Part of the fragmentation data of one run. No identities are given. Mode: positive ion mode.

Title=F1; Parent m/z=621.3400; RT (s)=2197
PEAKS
415.1664 (100)
621.3347 (100)
565.2683 (30)
224.9861 (16)
238.9967 (15)
337.1469 (13)
229.0149 (9)
509.1660 (7)
416.1179 (6)
281.0567 (6)
351.1590 (5)
161.0039 (5)
603.5121 (4)
335.1536 (4)
295.1525 (3)
433.2195 (2)
172.9664 (2)
271.2299 (2)
285.1646 (2)
//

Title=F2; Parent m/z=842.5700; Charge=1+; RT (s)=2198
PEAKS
625.5708 (100)
624.5919 (42)
657.6388 (25)
623.6039 (15)
824.7354 (9)
549.6136 (5)
702.6270 (5)
797.7184 (4)
656.6436 (4)
626.4412 (4)
761.6444 (3)
779.6199 (3)
655.6626 (3)
662.5711 (2)
313.3155 (2)
//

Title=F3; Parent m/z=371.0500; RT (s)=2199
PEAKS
329.0154 (100)
195.0686 (25)
353.1373 (22)
259.1659 (22)
355.0869 (20)
294.9928 (12)
311.0273 (10)
129.0410 (8)
146.9978 (7)
241.1303 (7)
325.3243 (5)
329.9391 (3)
203.1272 (3)
314.1838 (3)
313.0537 (3)
268.3381 (3)
161.0702 (2)
326.3475 (2)
354.2467 (2)
//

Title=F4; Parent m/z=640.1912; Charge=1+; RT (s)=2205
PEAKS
281.0544 (100)
297.1377 (100)
583.4161 (67)
622.4969 (59)
595.3918 (58)
355.1238 (52)
594.5752 (42)
373.0594 (29)
299.1418 (28)
623.5871 (25)
577.5676 (25)
621.5969 (22)
584.3312 (22)
582.4698 (21)
576.7023 (17)
455.4426 (15)
581.7809 (12)
341.2792 (11)
371.1736 (10)
313.3795 (8)
608.6003 (7)
559.5206 (7)
505.2881 (6)
285.2237 (6)
522.5024 (6)
580.4513 (5)
605.6185 (5)
535.3207 (5)
450.3306 (5)
509.5979 (5)
562.3474 (5)
281.9017 (5)
283.2221 (4)
195.0142 (4)
312.3157 (4)
542.3078 (4)
//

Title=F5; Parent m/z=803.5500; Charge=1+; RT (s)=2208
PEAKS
219.1729 (100)
220.1764 (73)
184.0723 (69)
221.1796 (11)
185.0758 (10)
223.2562 (6)
645.9116 (6)
297.0918 (5)
551.9717 (5)
247.7524 (5)
96.0396 (5)
214.1929 (5)
321.0235 (5)
438.8077 (4)
573.7714 (4)
211.1961 (4)
95.8681 (4)
//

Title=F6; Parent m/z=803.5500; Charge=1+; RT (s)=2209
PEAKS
219.0852 (100)
220.0865 (79)
786.5192 (60)
785.8014 (23)
221.0775 (22)
730.3787 (15)
784.9346 (8)
203.0624 (6)
674.2749 (4)
729.2373 (4)
618.5189 (4)
204.0907 (4)
183.9623 (3)
562.2673 (3)
617.6864 (3)
561.3206 (3)
560.3895 (2)
//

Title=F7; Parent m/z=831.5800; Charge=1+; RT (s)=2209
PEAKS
219.1732 (100)
220.1765 (79)
184.0724 (31)
221.1794 (16)
283.0180 (13)
195.0362 (7)
207.9968 (5)
185.0763 (4)
506.3961 (3)
305.2617 (3)
549.4857 (3)
119.1505 (3)
421.0500 (3)
328.3708 (3)
767.0566 (3)
420.2209 (3)
327.2933 (2)
309.0363 (2)
803.0058 (2)
616.8302 (2)
250.9588 (2)
100.9085 (2)
99.1144 (2)
//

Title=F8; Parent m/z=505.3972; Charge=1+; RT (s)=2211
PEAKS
487.3025 (100)
460.3123 (62)
488.3185 (48)
447.3268 (30)
445.4552 (25)
489.1419 (25)
459.4731 (22)
442.3387 (22)
283.1760 (15)
417.3073 (14)
469.4934 (12)
424.2836 (10)
391.3510 (10)
281.0426 (10)
496.8947 (9)
253.1501 (8)
373.4055 (7)
109.0404 (7)
282.0915 (7)
405.3871 (6)
320.7499 (6)
211.1638 (6)
341.2330 (6)
407.4571 (5)
195.1469 (5)
443.3807 (5)
351.3125 (5)
399.4728 (5)
388.2633 (5)
431.2752 (5)
411.2630 (5)
490.0192 (5)
400.9599 (5)
483.3471 (4)
305.1766 (4)
323.3221 (4)
//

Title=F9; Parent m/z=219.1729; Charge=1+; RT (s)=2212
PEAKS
203.1671 (100)
201.0544 (85)
145.0650 (33)
163.1259 (28)
121.0770 (26)
161.1129 (21)
177.1978 (18)
202.1052 (12)
89.0658 (9)
191.0129 (8)
177.9492 (8)
109.1200 (7)
159.1399 (7)
135.0638 (7)
107.0947 (5)
181.1871 (4)
131.1185 (4)
137.0203 (4)
146.9486 (3)
99.0834 (3)
189.1010 (2)
//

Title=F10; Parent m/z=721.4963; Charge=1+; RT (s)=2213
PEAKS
184.0721 (100)
185.0760 (14)
100.1118 (12)
273.0980 (3)
651.8499 (3)
257.2237 (3)
336.8019 (2)
//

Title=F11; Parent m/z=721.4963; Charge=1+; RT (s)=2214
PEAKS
703.7114 (100)
184.0711 (96)
595.6191 (68)
623.5891 (39)
622.4346 (38)
685.6384 (36)
549.5340 (35)
658.7350 (24)
662.6199 (20)
185.0309 (19)
575.5931 (16)
704.8138 (15)
663.5708 (15)
661.6110 (14)
604.8498 (13)
578.7150 (11)
587.7029 (11)
678.5536 (11)
536.4928 (10)
676.0540 (10)
621.4795 (9)
664.4127 (8)
457.3492 (8)
676.7850 (8)
580.6155 (8)
603.4225 (8)
463.4090 (8)
489.3532 (8)
605.5580 (8)
311.0123 (7)
197.1458 (7)
468.5355 (7)
479.4400 (7)
237.2776 (7)
425.3159 (6)
646.8094 (6)
//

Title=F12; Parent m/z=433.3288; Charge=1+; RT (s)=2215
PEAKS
275.1328 (100)
289.1331 (94)
141.1152 (54)
127.0739 (46)
148.9836 (24)
307.1895 (15)
293.1698 (14)
99.1178 (11)
320.9948 (4)
322.8979 (3)
273.9348 (2)
415.4237 (2)
//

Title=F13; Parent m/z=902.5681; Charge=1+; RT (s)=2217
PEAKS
286.9887 (100)
184.0728 (18)
305.0007 (16)
485.2001 (13)
437.2026 (8)
741.4457 (8)
383.9545 (6)
168.8641 (6)
363.3741 (5)
341.8319 (5)
193.0191 (5)
425.0378 (5)
236.2756 (5)
557.3281 (5)
139.9102 (4)
183.8012 (4)
613.9233 (4)
212.1139 (4)
//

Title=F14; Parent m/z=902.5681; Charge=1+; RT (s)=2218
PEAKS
286.8958 (100)
844.7260 (12)
884.6639 (12)
717.6182 (11)
885.7211 (11)
639.4307 (10)
469.4131 (10)
647.3567 (8)
842.5790 (7)
470.3904 (6)
455.3609 (6)
485.1434 (5)
456.4341 (5)
815.6206 (4)
599.4929 (4)
817.5110 (4)
790.6207 (3)
804.6251 (3)
767.5852 (2)
642.7030 (2)
765.5281 (2)
866.4640 (2)
//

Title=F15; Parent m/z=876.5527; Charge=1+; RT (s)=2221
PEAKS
858.8069 (100)
184.0438 (90)
567.2720 (65)
616.6309 (63)
631.6533 (63)
789.7721 (60)
691.7548 (57)
817.7112 (55)
632.6101 (48)
195.0165 (41)
832.5594 (39)
426.4749 (39)
686.5358 (33)
341.1058 (32)
844.5554 (31)
735.5165 (30)
675.5842 (30)
577.7085 (27)
759.1011 (27)
700.9231 (25)
833.8468 (24)
826.8453 (24)
818.7507 (23)
800.2679 (22)
603.7574 (22)
716.6775 (21)
557.7548 (21)
755.5952 (21)
842.0132 (20)
290.3212 (19)
560.4694 (19)
339.4214 (18)
840.8577 (17)
191.0732 (17)
550.4099 (17)
688.7441 (17)
//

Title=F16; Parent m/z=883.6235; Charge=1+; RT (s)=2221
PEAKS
283.0175 (100)
284.0209 (29)
285.0219 (19)
623.4882 (17)
100.1116 (15)
313.2723 (14)
601.5077 (11)
314.2745 (6)
367.2589 (5)
311.2347 (5)
622.4841 (4)
265.0055 (4)
184.0719 (4)
641.4986 (4)
621.4800 (3)
95.0853 (2)
315.2808 (2)
//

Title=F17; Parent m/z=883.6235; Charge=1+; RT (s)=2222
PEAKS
623.5510 (100)
622.5369 (20)
621.4996 (14)
282.9921 (13)
367.2491 (5)
624.5339 (5)
284.0176 (4)
601.7136 (4)
285.0716 (4)
865.6892 (4)
313.3368 (3)
698.6681 (3)
641.6570 (3)
//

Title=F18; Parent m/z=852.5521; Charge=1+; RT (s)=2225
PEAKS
667.6177 (100)
834.6393 (89)
794.5574 (57)
680.5867 (29)
698.4725 (26)
751.6113 (24)
765.4885 (22)
183.9833 (15)
592.6486 (15)
386.2297 (13)
653.6582 (12)
678.5593 (11)
795.2006 (11)
309.1875 (11)
820.6206 (11)
385.2641 (11)
448.3681 (9)
387.3162 (9)
565.5742 (9)
221.9813 (9)
789.6763 (9)
805.0299 (9)
817.8822 (9)
793.5917 (8)
754.5863 (8)
750.9646 (8)
711.6429 (7)
755.8876 (7)
524.4053 (7)
807.6278 (7)
753.4996 (7)
697.6511 (7)
475.4828 (7)
624.7119 (7)
778.5869 (7)
469.4285 (7)
//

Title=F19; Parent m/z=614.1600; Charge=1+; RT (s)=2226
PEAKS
597.3873 (100)
357.1910 (45)
596.5690 (34)
281.1092 (26)
297.0156 (25)
358.2445 (20)
299.0383 (19)
551.4333 (16)
359.0806 (16)
355.1667 (14)
356.0281 (13)
595.5804 (12)
282.1112 (12)
283.1793 (12)
298.1529 (10)
533.6085 (10)
375.0677 (10)
373.1671 (9)
415.2225 (9)
579.3484 (7)
499.5348 (7)
300.0408 (7)
550.6196 (7)
569.5753 (7)
433.4812 (6)
515.4833 (6)
554.4717 (5)
568.9545 (5)
195.1483 (4)
497.3401 (4)
301.1899 (4)
509.5129 (4)
313.2553 (4)
329.3738 (4)
538.5758 (3)
491.7410 (3)
//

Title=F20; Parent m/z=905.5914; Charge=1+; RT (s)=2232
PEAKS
283.0173 (100)
646.4870 (19)
624.5066 (16)
286.9886 (16)
601.5078 (14)
314.2746 (14)
313.2727 (12)
355.0669 (12)
221.0830 (11)
284.0214 (11)
359.0240 (9)
184.0712 (7)
225.0405 (7)
299.0629 (6)
123.1149 (6)
341.0200 (5)
777.7188 (5)
600.5024 (5)
373.9168 (5)
248.2784 (5)
278.0698 (5)
221.9811 (4)
149.0434 (4)
576.5067 (4)
678.2433 (4)
868.6386 (4)
164.7956 (4)
573.9179 (4)
95.0856 (4)
207.9950 (4)
143.1468 (4)
123.8851 (4)
255.7910 (4)
374.4367 (4)
//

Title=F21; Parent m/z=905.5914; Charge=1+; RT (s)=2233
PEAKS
601.5295 (100)
647.6001 (71)
646.5223 (43)
600.5542 (40)
282.9240 (28)
599.5911 (18)
429.0864 (17)
888.6470 (10)
645.6055 (8)
625.5453 (8)
355.0883 (7)
889.6711 (6)
602.2798 (5)
624.6484 (5)
340.9973 (5)
861.6514 (4)
628.5076 (3)
664.5638 (3)
281.0035 (3)
765.9138 (3)
313.3051 (2)
721.5192 (2)
283.8773 (2)
623.5796 (2)
766.8289 (2)
//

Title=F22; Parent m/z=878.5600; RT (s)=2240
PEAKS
693.6292 (100)
860.6732 (90)
286.9354 (89)
791.4771 (74)
820.7278 (49)
861.6086 (38)
833.6986 (22)
846.7743 (18)
184.0427 (16)
599.3731 (15)
618.4403 (15)
818.6223 (14)
792.5967 (14)
842.7261 (13)
743.8073 (12)
797.6855 (11)
814.9531 (11)
762.9561 (9)
815.6768 (9)
747.5116 (9)
728.4489 (9)
804.4479 (9)
674.5718 (8)
844.0604 (8)
660.3745 (8)
764.7305 (8)
760.5743 (8)
625.3873 (8)
592.0287 (8)
250.1902 (8)
615.5905 (8)
447.3902 (7)
430.3478 (7)
819.6890 (7)
725.5229 (7)
810.7360 (7)
//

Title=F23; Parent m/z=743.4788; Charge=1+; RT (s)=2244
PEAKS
571.5344 (100)
194.9677 (95)
549.5825 (74)
589.5271 (9)
487.3958 (4)
572.2249 (4)
725.5991 (3)
176.9291 (3)
413.2178 (2)
//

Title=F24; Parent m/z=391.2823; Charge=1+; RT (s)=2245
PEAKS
279.0958 (100)
148.9532 (92)
113.0960 (31)
260.9930 (26)
166.9662 (21)
71.0864 (10)
373.2749 (6)
//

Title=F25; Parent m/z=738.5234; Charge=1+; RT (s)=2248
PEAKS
375.3607 (100)
597.6163 (80)
245.1730 (77)
675.6277 (72)
602.5742 (71)
566.5469 (64)
720.6198 (61)
678.6466 (57)
211.0945 (56)
415.4211 (55)
553.5567 (51)
603.5892 (48)
614.7289 (45)
475.3492 (42)
456.5386 (35)
303.3510 (33)
721.5553 (32)
584.7090 (31)
703.6594 (30)
657.6067 (29)
491.3017 (26)
663.5492 (26)
402.3356 (25)
302.3100 (25)
318.9815 (24)
263.2949 (23)
699.2745 (22)
479.4646 (22)
273.3409 (20)
598.4989 (19)
682.5865 (19)
203.2520 (19)
208.2642 (19)
499.4596 (18)
680.9760 (18)
476.2868 (17)
//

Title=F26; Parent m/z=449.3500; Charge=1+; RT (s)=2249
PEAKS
309.1939 (100)
141.0570 (91)
142.0973 (75)
291.1652 (72)
308.1991 (71)
290.1861 (68)
85.0870 (34)
431.2824 (31)
289.2120 (24)
313.2935 (24)
143.0974 (22)
307.2188 (21)
99.0788 (20)
100.1023 (13)
404.2379 (11)
433.1906 (8)
166.9891 (6)
148.9812 (6)
168.0569 (5)
389.4240 (5)
393.2351 (4)
150.0674 (4)
84.1118 (3)
169.0329 (3)
432.2364 (3)
386.2433 (3)
151.0476 (2)
314.0388 (2)
//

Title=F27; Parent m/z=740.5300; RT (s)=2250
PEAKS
599.6393 (100)
523.5775 (82)
695.4156 (64)
722.5446 (52)
681.6025 (39)
723.5300 (38)
677.5280 (35)
642.5456 (21)
377.3086 (19)
641.6393 (17)
659.6422 (15)
696.5514 (15)
604.4739 (14)
389.2010 (13)
643.5739 (13)
682.6449 (13)
475.3950 (12)
184.0634 (11)
437.2945 (11)
705.6266 (11)
617.4625 (10)
454.2505 (10)
427.2347 (10)
571.6049 (10)
680.8248 (9)
600.4829 (8)
413.4012 (8)
402.3934 (8)
549.3683 (7)
439.4786 (7)
577.5471 (7)
619.7253 (7)
606.5319 (7)
387.3525 (7)
395.3235 (6)
555.6429 (6)
//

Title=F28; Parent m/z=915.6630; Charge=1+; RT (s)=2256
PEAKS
195.0348 (100)
116.9675 (59)
469.3265 (45)
184.0716 (10)
265.8307 (7)
646.6821 (7)
844.0179 (7)
576.5311 (6)
554.5014 (6)
191.9873 (5)
323.3903 (5)
175.0858 (5)
441.2590 (5)
243.8424 (5)
266.0557 (5)
435.8476 (5)
//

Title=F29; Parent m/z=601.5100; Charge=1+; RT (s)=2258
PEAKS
314.2512 (100)
315.2408 (63)
313.2421 (58)
319.2144 (8)
263.1841 (7)
270.1685 (6)
265.2026 (6)
204.0857 (5)
203.1098 (4)
271.1675 (4)
269.2664 (4)
344.3179 (3)
321.2481 (2)
345.3194 (2)
245.1620 (2)
545.4913 (2)
//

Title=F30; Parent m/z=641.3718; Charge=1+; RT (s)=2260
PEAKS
593.1709 (100)
194.9238 (90)
355.1147 (51)
371.1400 (49)
445.1315 (33)
624.3975 (31)
625.4874 (27)
597.1000 (23)
195.9407 (18)
579.5234 (15)
223.0406 (14)
607.0274 (11)
297.1159 (10)
623.5474 (10)
578.6730 (8)
281.1400 (7)
584.4630 (7)
583.5032 (7)
586.2058 (7)
561.4310 (6)
577.1823 (6)
582.5089 (5)
311.1960 (5)
540.5344 (5)
421.2573 (5)
588.5775 (5)
511.3991 (5)
481.3538 (5)
521.1997 (4)
241.0732 (4)
468.5495 (4)
469.4822 (4)
415.1073 (4)
566.4039 (4)
163.1143 (4)
349.3867 (4)
//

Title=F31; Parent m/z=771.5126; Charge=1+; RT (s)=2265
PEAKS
313.2722 (100)
184.0721 (47)
343.2613 (43)
287.2360 (36)
269.2249 (36)
195.0013 (26)
599.4960 (24)
189.1626 (12)
771.5074 (11)
203.1774 (11)
361.2699 (10)
259.2397 (10)
576.5015 (9)
119.0865 (8)
577.5221 (8)
348.7913 (8)
729.2550 (7)
689.1003 (7)
112.9098 (6)
487.1975 (6)
331.7936 (6)
115.8632 (6)
165.8921 (6)
//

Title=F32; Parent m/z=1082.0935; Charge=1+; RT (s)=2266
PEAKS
1065.0029 (100)
601.0617 (41)
573.0752 (17)
1065.8407 (4)
1063.1825 (2)
//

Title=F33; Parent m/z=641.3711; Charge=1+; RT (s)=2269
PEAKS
194.9675 (100)
623.5343 (11)
624.5168 (6)
578.5836 (6)
339.2819 (3)
282.0766 (3)
456.3713 (3)
596.3246 (2)
577.6094 (2)
417.2822 (2)
605.5930 (2)
560.4523 (2)
281.2045 (2)
//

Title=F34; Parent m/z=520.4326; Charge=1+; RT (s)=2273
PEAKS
475.2664 (100)
502.4129 (75)
503.3586 (73)
457.2770 (28)
504.1680 (20)
447.3608 (16)
501.5373 (15)
390.3164 (12)
461.3606 (9)
439.2502 (8)
462.3379 (7)
264.3333 (7)
195.0640 (6)
169.1416 (6)
423.3979 (6)
165.0697 (6)
485.4652 (6)
311.3577 (6)
505.2901 (6)
255.1920 (5)
442.2365 (5)
460.4012 (5)
155.1088 (5)
281.2222 (5)
478.3654 (5)
438.2900 (5)
395.4072 (5)
421.4076 (5)
476.3694 (4)
251.1501 (4)
477.3050 (4)
403.3961 (4)
387.3494 (4)
123.0391 (4)
446.2944 (4)
289.2321 (4)
//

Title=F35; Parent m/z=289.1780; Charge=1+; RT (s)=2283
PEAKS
271.1213 (100)
106.0715 (53)
231.1494 (19)
229.0716 (18)
228.2902 (17)
107.0797 (16)
253.1702 (16)
272.1737 (15)
88.0579 (12)
135.0685 (12)
149.0059 (12)
125.0681 (10)
121.0772 (10)
227.1685 (10)
245.1190 (9)
207.2081 (8)
243.2025 (8)
201.1765 (7)
191.1675 (6)
247.1112 (6)
189.1226 (5)
244.2357 (5)
257.2458 (5)
205.1931 (5)
254.2708 (5)
226.2217 (5)
183.2145 (4)
261.0151 (4)
215.2213 (4)
217.2115 (4)
153.1655 (4)
97.0750 (3)
212.1219 (3)
104.9515 (3)
109.1155 (3)
179.0896 (3)
//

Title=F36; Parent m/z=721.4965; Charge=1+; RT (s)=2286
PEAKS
703.4298 (100)
184.0904 (81)
623.6166 (47)
595.6566 (32)
704.5300 (32)
469.4686 (23)
676.5453 (21)
647.4767 (21)
661.2603 (19)
185.0704 (19)
471.4804 (19)
497.3973 (18)
468.3362 (18)
685.4851 (18)
578.6152 (17)
658.7184 (17)
496.2511 (16)
549.5251 (15)
536.3909 (14)
245.0823 (13)
640.3512 (13)
581.4629 (12)
686.5299 (12)
606.5575 (11)
432.6808 (11)
622.3113 (11)
597.5695 (11)
607.5455 (11)
617.4817 (11)
481.2071 (10)
689.6533 (10)
601.7448 (10)
522.7407 (9)
575.4922 (9)
313.0959 (8)
197.0781 (8)
//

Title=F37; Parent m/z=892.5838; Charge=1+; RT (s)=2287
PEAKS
599.6262 (100)
707.6444 (66)
892.5936 (23)
874.7085 (20)
844.5381 (15)
794.6603 (13)
832.5332 (12)
532.4913 (8)
621.4716 (7)
856.4529 (7)
593.5964 (7)
829.5742 (7)
816.5953 (6)
834.4489 (6)
604.5964 (6)
579.9064 (6)
875.6467 (6)
619.5381 (6)
563.1205 (6)
600.7750 (6)
771.6334 (5)
637.2831 (5)
649.6952 (5)
791.5745 (5)
818.3187 (4)
575.4378 (4)
221.1971 (4)
665.8408 (4)
653.6728 (4)
807.7010 (4)
525.4380 (4)
815.5502 (4)
747.7307 (4)
667.2189 (4)
632.6788 (4)
835.5208 (3)
//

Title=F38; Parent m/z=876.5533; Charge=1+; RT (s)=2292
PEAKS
791.5796 (100)
858.7146 (55)
691.8025 (31)
831.5583 (29)
616.6119 (23)
577.6930 (19)
771.7491 (18)
816.6119 (16)
575.5204 (15)
859.7214 (13)
789.5491 (12)
302.1798 (8)
818.5577 (7)
617.5924 (7)
792.6493 (7)
842.7334 (6)
677.6968 (6)
833.6531 (6)
817.5157 (5)
747.7053 (5)
690.9047 (5)
470.3677 (4)
615.6398 (4)
669.5729 (4)
689.6624 (4)
184.0626 (4)
552.4392 (4)
624.3961 (4)
704.7543 (4)
576.9145 (4)
767.4751 (4)
618.5798 (4)
703.6549 (4)
758.0201 (3)
638.5116 (3)
655.4442 (3)
//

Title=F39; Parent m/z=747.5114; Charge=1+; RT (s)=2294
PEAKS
575.5582 (100)
729.6384 (30)
184.0827 (14)
337.2579 (10)
574.8789 (7)
687.6704 (6)
313.3061 (5)
576.3868 (5)
649.6530 (5)
469.2932 (5)
730.6141 (4)
491.3387 (4)
606.5602 (3)
467.3528 (3)
364.4201 (3)
711.7821 (3)
688.6003 (3)
562.4619 (3)
477.9662 (3)
689.5801 (2)
593.5813 (2)
663.5319 (2)
717.3917 (2)
//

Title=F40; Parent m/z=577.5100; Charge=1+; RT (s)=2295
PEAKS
320.2627 (100)
264.2159 (88)
263.2239 (61)
240.1881 (61)
321.2258 (58)
319.2395 (57)
239.1821 (46)
265.1997 (43)
503.5527 (35)
502.5017 (20)
246.1935 (18)
241.2174 (18)
149.0346 (15)
245.2001 (14)
237.2222 (14)
176.1049 (13)
177.1247 (13)
175.0932 (13)
163.0891 (13)
266.2231 (13)
135.0518 (13)
521.4853 (12)
520.5710 (11)
137.0387 (11)
164.0755 (10)
150.1062 (10)
161.0855 (10)
162.1461 (10)
238.2362 (10)
121.0482 (10)
151.1265 (9)
302.2872 (9)
189.2030 (9)
247.2330 (9)
559.6747 (8)
123.1313 (8)
//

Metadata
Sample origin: Mus musculus
Mass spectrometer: LTQ Orbitrap Velos
Material: lung
Method: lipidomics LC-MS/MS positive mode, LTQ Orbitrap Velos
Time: 7 days
Project: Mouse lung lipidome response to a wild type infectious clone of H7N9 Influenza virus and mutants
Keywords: omics, lipidomics, H7N9
MassIVE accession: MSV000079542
